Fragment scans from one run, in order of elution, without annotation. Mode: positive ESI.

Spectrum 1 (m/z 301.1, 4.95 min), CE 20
113.1  91%; 255.1  100%; 301.1  66%

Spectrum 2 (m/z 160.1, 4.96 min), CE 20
72.1  4%; 100.1  100%; 101.1  4%; 101.1  5%

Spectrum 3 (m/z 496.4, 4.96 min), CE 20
86.1  4%; 104.1  67%; 105.1  3%; 125.0  1%; 184.1  89%; 185.1  5%; 186.1  1%; 258.1  2%; 313.3  2%; 478.3  6%; 479.3  1%; 494.3  5%; 496.3  100%

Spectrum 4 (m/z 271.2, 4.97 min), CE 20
84.0  37%; 97.1  27%; 101.1  21%; 125.1  34%; 129.1  28%; 130.1  100%; 147.1  34%

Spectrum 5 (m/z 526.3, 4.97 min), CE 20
86.1  3%; 104.1  38%; 105.1  2%; 184.1  47%; 185.1  4%; 287.2  6%; 288.2  1%; 463.2  13%; 464.2  3%; 506.4  4%; 507.4  1%; 523.4  5%; 524.4  100%; 526.3  1%; 526.4  6%

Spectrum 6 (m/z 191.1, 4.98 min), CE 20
67.1  26%; 71.1  17%; 93.1  28%; 95.1  100%; 109.1  29%; 119.1  20%; 137.1  54%; 155.1  14%; 162.1  16%

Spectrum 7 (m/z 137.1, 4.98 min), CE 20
67.1  90%; 92.1  100%

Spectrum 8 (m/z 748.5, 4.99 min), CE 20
87.1  35%; 89.1  100%; 101.1  29%; 103.1  63%; 133.1  70%; 147.1  26%; 159.1  23%; 177.1  29%; 191.1  26%; 235.2  21%; 301.1  22%

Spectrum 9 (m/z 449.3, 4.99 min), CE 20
229.2  9%; 321.3  7%; 339.3  19%; 399.2  7%; 414.3  100%; 415.3  31%; 432.3  14%

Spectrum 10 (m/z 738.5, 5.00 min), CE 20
89.1  100%; 101.1  23%; 103.1  53%; 133.1  68%; 147.1  39%; 177.1  32%; 191.1  30%; 496.3  19%

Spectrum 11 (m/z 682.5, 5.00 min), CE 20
89.1  57%; 103.1  34%; 133.1  46%; 153.1  72%; 191.1  20%; 607.4  25%; 663.5  100%; 664.5  61%

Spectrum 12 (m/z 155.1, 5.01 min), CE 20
78.0  8%; 80.1  8%; 92.1  31%; 95.1  12%; 108.0  28%; 110.1  14%; 126.1  8%; 136.0  52%; 137.0  11%; 153.1  100%; 155.1  8%

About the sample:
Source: Homo sapiens
Acquired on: Bruker Impact II QqTOF
Method: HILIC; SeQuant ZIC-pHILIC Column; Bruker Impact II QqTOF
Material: serum
Clinical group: decompensated NAFLD-related cirrhosis
Sample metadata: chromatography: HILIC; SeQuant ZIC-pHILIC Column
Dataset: Cirrhosis-related metabolomics study
Accession: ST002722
